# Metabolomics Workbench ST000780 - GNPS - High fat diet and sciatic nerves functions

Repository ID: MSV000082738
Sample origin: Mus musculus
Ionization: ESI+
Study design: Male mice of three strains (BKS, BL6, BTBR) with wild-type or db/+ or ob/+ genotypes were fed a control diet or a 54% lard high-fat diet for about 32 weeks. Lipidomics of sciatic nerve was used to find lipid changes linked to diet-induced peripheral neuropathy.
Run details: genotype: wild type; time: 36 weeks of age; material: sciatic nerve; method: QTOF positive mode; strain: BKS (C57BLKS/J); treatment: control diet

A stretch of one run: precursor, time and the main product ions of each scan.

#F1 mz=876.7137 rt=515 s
Vs [60-100%]	691.6487 818.6608
M [5-25%]	184.0732 689.6425 690.6443 735.6358

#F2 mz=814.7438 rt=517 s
Vs [60-100%]	652.6569
S [25-60%]	634.6465
M [5-25%]	184.0736 284.2956 616.6318 796.6829
W [0-5%]	368.3901

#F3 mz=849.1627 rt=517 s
Vs [60-100%]	849.1639
S [25-60%]	184.0738
M [5-25%]	185.0761 186.0788 634.6469 652.6580 663.6121
W [0-5%]	187.0812 284.2982 368.3934 616.6302 678.9890 845.6853 846.9869

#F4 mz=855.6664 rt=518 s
Vs [60-100%]	844.6765 855.6708
S [25-60%]	714.6441
M [5-25%]	184.0730 683.5962 807.5836
W [0-5%]	713.6390 837.7103 845.6797

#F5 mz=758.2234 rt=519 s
Vs [60-100%]	758.2144
M [5-25%]	184.0734 281.0515 339.2906 341.0208 367.3207 415.0451 429.0892 503.1042 617.5886
W [0-5%]	147.0636 207.0293 207.0397 221.0831 264.2588 267.0009 299.0561 299.0674 326.9703 355.0685 369.3352 390.2716 392.2896 392.3040 395.3539 420.3215 462.2870 578.5572 589.5627 596.5912 740.5908

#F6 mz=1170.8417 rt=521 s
Vs [60-100%]	627.5319
S [25-60%]	1170.8490
M [5-25%]	629.5505 1153.8271
W [0-5%]	1072.9093

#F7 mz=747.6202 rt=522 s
Vs [60-100%]	606.5551
S [25-60%]	184.0735
M [5-25%]	59.0626 185.0763 605.5549
W [0-5%]	632.5711

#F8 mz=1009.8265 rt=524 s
Vs [60-100%]	815.6959 992.8042
S [25-60%]	308.2948 587.5389
M [5-25%]	184.0727 306.2785 589.5518 726.5434 1009.8152
W [0-5%]	310.3089 724.5238

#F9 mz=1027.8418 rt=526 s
Vs [60-100%]	605.5502 1010.8165
S [25-60%]	308.2948
M [5-25%]	310.3130 603.5333 833.6836 844.6790 845.6841 870.6923 1027.8329

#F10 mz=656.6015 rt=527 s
Vs [60-100%]	383.3149
S [25-60%]	411.3470 523.4720 551.5023
M [5-25%]	439.3754 495.4429 621.5739

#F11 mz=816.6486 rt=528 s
Vs [60-100%]	675.6254
S [25-60%]	184.0735
M [5-25%]	185.0764

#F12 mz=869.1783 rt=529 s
Vs [60-100%]	184.0733 844.6723 845.6796 866.6569 867.6589 869.1775
M [5-25%]	683.5941 684.5998 685.6041 709.6089 710.6094 807.5817 808.5984 809.5956 833.5964 834.6078
W [0-5%]	146.9825 661.6097 662.6132

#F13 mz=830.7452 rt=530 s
Vs [60-100%]	184.0734 668.6544
S [25-60%]	650.6422 689.6401 812.6869
M [5-25%]	185.0762 632.6241 795.6882 813.6991

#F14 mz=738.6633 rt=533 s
Vs [60-100%]	678.4931 738.6525
S [25-60%]	114.0912 338.2000 412.2368 720.5098 720.6790
M [5-25%]	100.1132 264.2696 283.2849 310.3058 313.2776 314.2782 339.2883 341.2995 394.2169 423.3449 426.3164 454.3559 467.3778 549.4800 601.5067 607.5525 607.5775 623.5005 678.5303 703.5483 703.5906 703.6486 721.5457
W [0-5%]	100.1227 340.2888 342.3015 398.2300 426.3067 721.5723

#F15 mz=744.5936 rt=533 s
Vs [60-100%]	603.5336
S [25-60%]	197.0820 308.2953 709.6269 727.5624
M [5-25%]	184.0739 237.1139 263.1259 339.2892 341.3059 445.3705 608.5516 629.5520 709.5466 727.6257
W [0-5%]	231.1003 409.3797 695.5450

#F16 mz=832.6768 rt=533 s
Vs [60-100%]	691.6477 832.6710
M [5-25%]	184.0735 689.6390 690.6459

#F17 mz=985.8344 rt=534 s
Vs [60-100%]	282.2787 968.7985
S [25-60%]	589.5517
M [5-25%]	310.3112 561.5220 700.5303 985.8273

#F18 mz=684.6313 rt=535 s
Vs [60-100%]	579.5255
S [25-60%]	59.0627 384.3178 385.3226 410.3352 411.3387
M [5-25%]	383.3145 409.3312 578.5214 607.5656
W [0-5%]	551.4910 577.5142

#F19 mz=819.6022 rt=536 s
Vs [60-100%]	195.0362
M [5-25%]	116.9675 184.0736 761.5850 819.5905

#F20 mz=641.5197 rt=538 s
Vs [60-100%]	607.5642
S [25-60%]	341.3054 606.5478
M [5-25%]	339.2882 340.2957 342.3067 623.6041

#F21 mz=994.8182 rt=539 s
Vs [60-100%]	308.2942 994.8096
S [25-60%]	589.5530
M [5-25%]	310.3101 587.5403 726.5331
W [0-5%]	588.5434 976.8115

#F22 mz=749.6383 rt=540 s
Vs [60-100%]	749.6351
M [5-25%]	59.0621 184.0727 296.2997 632.6321 634.5859
W [0-5%]	185.0773 282.2806 339.2899 341.2989 364.2640 395.3666 607.5495 650.6268 650.6578 659.5727 659.5967 732.5469

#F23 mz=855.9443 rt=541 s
Vs [60-100%]	184.0731 837.7314
S [25-60%]	675.6821 715.6551
M [5-25%]	185.0762 292.2988 293.3043 657.6761 714.6451 778.6036 815.6956 816.6949 838.6780 838.7111 839.6878 852.6453
W [0-5%]	278.2817 838.6202 844.6838 846.6887 847.6867

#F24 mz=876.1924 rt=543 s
Vs [60-100%]	184.0727
S [25-60%]	185.0758
M [5-25%]	186.0776 690.6464 872.7016
W [0-5%]	691.6437

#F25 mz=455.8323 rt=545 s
Vs [60-100%]	321.2095
S [25-60%]	455.8338
M [5-25%]	339.2199 407.3202

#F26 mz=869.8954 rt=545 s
Vs [60-100%]	184.0727 866.6640
S [25-60%]	844.6794
M [5-25%]	683.5897 684.6069 686.6094 807.5890 810.6044 835.6241 845.6869 847.6981 848.7102 867.6657
W [0-5%]	711.6337 846.6914

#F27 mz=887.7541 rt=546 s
Vs [60-100%]	690.6468
S [25-60%]	339.2892 425.3983 426.4021
M [5-25%]	184.0728 340.2925 590.4863 616.5010 689.6440 708.6592 870.7211 874.7160
W [0-5%]	574.4950 707.6581 885.7115

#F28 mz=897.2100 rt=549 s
Vs [60-100%]	184.0730 837.6236 872.7076 873.7123 894.6920 895.6972
S [25-60%]	713.6291 897.2105
M [5-25%]	146.9816 691.6456 711.6271 712.6262 714.6309 737.6389 835.6174 836.6237 838.6238 861.6306 862.6405
W [0-5%]	690.6445 738.6369

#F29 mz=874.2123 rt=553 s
Vs [60-100%]	184.0738
M [5-25%]	125.0003 185.0769 689.6436
W [0-5%]	870.9080

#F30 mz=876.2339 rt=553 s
Vs [60-100%]	184.0734
S [25-60%]	185.0765 690.6445
M [5-25%]	186.0778 691.6509 872.7095 873.7129
W [0-5%]	124.9998 689.6433 874.7136

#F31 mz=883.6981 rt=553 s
Vs [60-100%]	872.7091
M [5-25%]	184.0736 711.6262 835.6171 873.7086 883.6987

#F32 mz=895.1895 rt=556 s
Vs [60-100%]	711.6260 835.6176
S [25-60%]	689.6417 712.6287 836.6206
M [5-25%]	146.9814 184.0732 690.6470 872.7073 873.7079 895.1949

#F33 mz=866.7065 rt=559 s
Vs [60-100%]	549.4847 575.5002 577.5159 807.5882 831.7388
S [25-60%]	551.5020 593.5090 683.5935 849.7516
M [5-25%]	184.0731 313.2733 465.3580 481.3533 521.4530 547.4696 574.4951 576.5070 578.5219 579.5245 603.5327 661.6084 681.5777
W [0-5%]	146.9820 567.4963 605.5425 707.6108

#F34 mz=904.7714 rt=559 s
Vs [60-100%]	904.7688
S [25-60%]	846.6889 869.7557
M [5-25%]	575.5030 587.5035 601.5189 603.5333 605.4775 607.4907 631.4907 633.5062
W [0-5%]	184.0732 573.4845 589.5185 615.5344 719.6849 851.7460

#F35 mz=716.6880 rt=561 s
Vs [60-100%]	716.6955
S [25-60%]	59.0625
M [5-25%]	339.2914 378.2762 575.5154 601.5115
W [0-5%]	601.5377

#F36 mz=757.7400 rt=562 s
Vs [60-100%]	757.7410
S [25-60%]	100.1136 675.5889 739.6385
M [5-25%]	184.0742 264.2751 265.2742 339.2800 368.3256 577.5751 577.6078 616.5723 697.5754 739.6171
W [0-5%]	55.0569 83.0897 265.2953 337.2430 338.2419 338.2563 340.2976 367.3190 368.3448 390.2912 419.3126 559.5571 576.5436 577.5505 697.6295 698.4684

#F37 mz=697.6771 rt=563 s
Vs [60-100%]	662.6158
S [25-60%]	398.3723
M [5-25%]	311.2579 339.2907 340.2935 397.3692 426.4017 680.6249
W [0-5%]	312.2615 425.4000

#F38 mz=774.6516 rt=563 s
Vs [60-100%]	603.5364
S [25-60%]	184.0739 339.2902 659.5986 756.7213
M [5-25%]	264.2718 338.3410 475.3782 477.3904 502.4967 503.4096 547.4613 549.4825 573.4879 575.5034 633.5778 739.6545 756.6203 757.6462
W [0-5%]	492.4125 594.5806 612.5771

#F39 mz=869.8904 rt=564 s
Vs [60-100%]	184.0733 844.6806 866.6621
S [25-60%]	577.5128 578.5162 579.5210 580.5269 717.6769 834.7528 845.6811
M [5-25%]	59.0634 185.0756 366.3803 550.4866 551.4901 552.5095 576.4994 683.5858 684.6034 686.6265 689.6467 711.6189 711.6414 793.6616 807.5942 810.6028 811.6722 835.6312 851.7463 852.6413 852.7548 852.7878 858.6830 866.9374 866.9911 867.6638

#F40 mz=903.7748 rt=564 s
Vs [60-100%]	845.6824 903.7693
M [5-25%]	184.0741 718.6769 844.6799
W [0-5%]	632.5311
